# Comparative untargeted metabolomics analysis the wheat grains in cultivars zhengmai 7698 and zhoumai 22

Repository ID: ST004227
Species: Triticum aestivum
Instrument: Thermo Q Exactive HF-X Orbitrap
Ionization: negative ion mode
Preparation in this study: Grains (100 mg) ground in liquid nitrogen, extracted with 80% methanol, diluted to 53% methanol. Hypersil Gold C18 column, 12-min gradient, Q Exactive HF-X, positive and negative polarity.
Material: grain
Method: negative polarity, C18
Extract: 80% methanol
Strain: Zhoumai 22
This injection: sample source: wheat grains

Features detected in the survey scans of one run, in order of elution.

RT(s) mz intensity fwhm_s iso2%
362 303.2177 1.7e6 9 -
362 391.1977 1.5e6 2 -
363 296.9971 9.6e6 32 -
363 242.9863 8.6e6 24 -
363 387.0266 7.0e6 28 -
363 371.0146 6.3e6 36 -
363 659.3269 6.2e6 6 -
363 615.3369 6.0e6 6 -
363 485.3122 5.8e6 6 -
363 401.0050 5.8e6 47 -
363 202.9931 5.2e6 47 -
363 294.9821 5.1e6 9 -
363 303.0071 5.1e6 43 -
363 399.0082 4.6e6 63 -
363 403.0208 4.5e6 40 -
363 589.3236 4.3e6 6 -
363 311.0128 4.0e6 37 -
363 347.0135 3.6e6 47 -
363 727.3138 3.5e6 5 -
363 657.3112 3.4e6 5 -
363 386.9895 3.2e6 50 -
363 289.1659 3.2e6 4 -
363 385.0303 3.1e6 40 -
363 379.0201 3.0e6 47 -
363 593.3552 3.0e6 6 -
363 613.3211 3.0e6 5 -
363 401.0414 3.0e6 26 -
363 495.0285 2.9e6 47 -
363 144.9908 2.5e6 12 -
363 409.0301 2.3e6 49 -
363 271.1091 2.1e6 4 -
363 269.0216 2.0e6 35 -
363 434.9897 2.0e6 60 -
363 447.2604 1.8e6 8 -
363 439.2317 1.8e6 8 -
363 411.0458 1.7e6 16 -
363 379.0394 1.7e6 31 -
363 523.0228 1.7e6 32 -
363 291.0260 1.5e6 17 -
364 391.0015 6.3e6 47 -
364 326.9887 5.1e6 33 -
364 559.3127 4.7e6 14 -
364 419.0328 4.7e6 33 -
364 317.1031 4.3e6 4 -
364 329.1008 4.1e6 5 -
364 397.0302 3.3e6 37 -
364 329.0670 3.3e6 4 -
364 325.1083 2.6e6 3 -
364 354.9833 2.4e6 53 -
364 301.1082 2.3e6 3 -
364 215.1285 1.4e6 3 -
365 240.9901 5.5e6 45 -
365 238.9941 4.9e6 35 -
365 263.0114 3.9e6 29 -
365 185.1177 2.0e6 4 -
365 286.9769 1.7e6 4 -
365 289.0276 1.4e6 11 -
365 358.9949 7.5e6 39 -
365 269.0021 6.4e6 28 -
365 284.9969 6.4e6 42 -
365 486.2713 5.8e6 4 -
365 395.0140 4.2e6 51 -
365 514.2849 3.6e6 5 -
365 427.0206 3.3e6 48 -
365 317.0225 3.0e6 42 -
365 309.0163 2.6e6 45 -
365 306.9824 2.4e6 45 -
365 284.9809 2.3e6 41 -
365 417.0366 2.3e6 42 -
365 461.0433 2.2e6 34 -
366 689.3763 9.8e6 6 24
366 339.1814 8.7e6 5 -
366 405.0170 7.8e6 33 -
366 733.3662 7.8e6 7 29
366 415.0210 4.8e6 40 -
366 269.0459 4.6e6 4 -
366 365.0043 4.0e6 53 -
366 416.9990 3.9e6 63 -
366 327.0071 3.9e6 45 -
366 463.0222 3.7e6 43 -
366 449.0057 3.5e6 58 -
366 299.0564 3.4e6 4 -
366 159.1018 2.7e6 4 -
366 175.1121 2.1e6 4 -
366 755.3480 2.0e6 4 -
366 281.0216 1.9e6 32 -
366 509.0442 1.6e6 23 -
366 549.3286 8.0e6 5 -
366 335.0135 4.1e6 43 -
366 339.0870 4.0e6 5 -
366 367.0199 3.4e6 39 -
366 384.9927 3.3e6 60 -
366 296.1481 2.6e6 3 -
366 383.0774 2.2e6 3 -
366 711.3577 2.2e6 5 -
366 250.1424 2.1e6 2 -
366 325.0280 1.9e6 28 -
366 539.0361 1.6e6 9 -
366 385.2235 1.3e6 6 -
367 171.1020 6.3e6 5 -
367 393.1899 4.1e6 9 -
367 435.0272 3.5e6 40 -
367 327.1815 2.4e6 4 -
367 361.1296 2.3e6 4 -
367 239.0900 2.2e6 4 -
367 359.0326 1.6e6 36 -
367 379.2969 1.5e6 3 -
367 341.1098 1.5e6 3 -
368 213.1129 4.7e6 6 -
368 649.3810 3.1e6 10 -
368 235.0950 2.8e6 6 -
368 169.1227 1.8e6 4 -
369 431.0986 4.9e6 5 -
369 391.1743 2.2e6 11 -
369 323.1866 4.9e6 15 -
369 259.0614 3.9e6 5 -
369 397.0929 2.6e6 5 -
369 209.1179 2.5e6 9 -
369 329.0226 2.2e6 46 -
370 324.9920 5.5e6 48 -
370 278.9874 5.4e6 21 -
370 258.9814 3.1e6 29 -
370 270.9815 3.0e6 38 -
370 373.2495 2.2e6 2 -
370 349.0290 2.1e6 42 -
370 406.2896 1.6e6 4 -
371 312.9733 6.1e6 4 -
371 246.9811 5.9e6 9 -
371 288.9914 4.0e6 42 -
371 290.9876 3.9e6 47 -
371 292.9855 3.7e6 49 -
371 647.3656 8.3e6 8 -
371 281.0025 6.4e6 32 -
371 266.9865 5.6e6 30 -
371 343.0191 3.8e6 37 -
371 481.0123 3.5e6 45 -
372 253.0507 8.4e6 6 -
372 211.1336 7.8e6 5 -
372 320.9978 6.6e6 33 -
372 286.9944 6.0e6 59 -
372 437.0234 5.8e6 36 -
372 329.0035 5.3e6 40 -
372 229.0090 4.9e6 39 -
372 385.0107 4.7e6 45 -
372 287.0124 4.7e6 39 -
372 469.0297 4.6e6 35 -
372 449.2762 4.5e6 10 -
372 344.9979 4.3e6 45 -
372 315.0074 4.3e6 55 -
372 279.1211 4.0e6 4 -
372 382.9953 3.7e6 52 -
372 310.9947 3.7e6 52 -
372 393.0175 3.5e6 61 -
372 357.2548 3.4e6 3 -
372 479.0338 2.9e6 42 -
372 467.0338 2.7e6 43 -
372 377.0231 2.7e6 51 -
372 369.2284 2.2e6 33 -
372 531.0084 2.0e6 46 -
372 449.0433 1.9e6 34 -
372 293.0220 1.9e6 29 -
372 288.1276 1.6e6 2 -
372 489.0374 1.6e6 45 -
372 275.0321 1.5e6 5 -
372 301.0283 1.5e6 9 -
372 575.0154 1.4e6 7 -
372 377.2913 7.6e6 6 -
372 423.0078 6.7e6 41 -
372 433.0114 5.6e6 46 -
372 413.0049 4.1e6 54 -
372 348.9921 3.4e6 58 -
372 359.0137 3.3e6 47 -
372 493.0120 2.9e6 56 -
372 423.2972 2.7e6 8 -
372 433.0472 2.5e6 30 -
372 295.0193 2.4e6 54 -
372 527.0350 2.2e6 40 -
372 274.1121 1.6e6 4 -
372 439.0397 1.6e6 9 -
372 457.1144 1.5e6 2 -
372 473.0430 1.3e6 16 -
373 316.9861 4.1e6 29 -
373 418.9958 4.0e6 51 -
373 451.0391 3.5e6 32 -
373 307.0184 3.2e6 35 -
373 275.0129 2.6e6 49 -
373 367.0824 2.2e6 3 -
373 381.0351 1.7e6 35 -
374 332.9982 4.7e6 53 -
374 463.1933 3.0e6 13 -
374 349.2000 2.7e6 6 -
374 341.0220 2.3e6 40 -
374 431.2293 2.2e6 4 -
374 251.0925 2.2e6 3 -
374 383.0317 1.6e6 37 -
374 221.6431 1.4e6 2 -
374 144.9909 1.4e6 7 -
374 426.9835 1.3e6 9 -
374 280.9852 6.0e6 30 -
374 389.0051 5.3e6 42 -
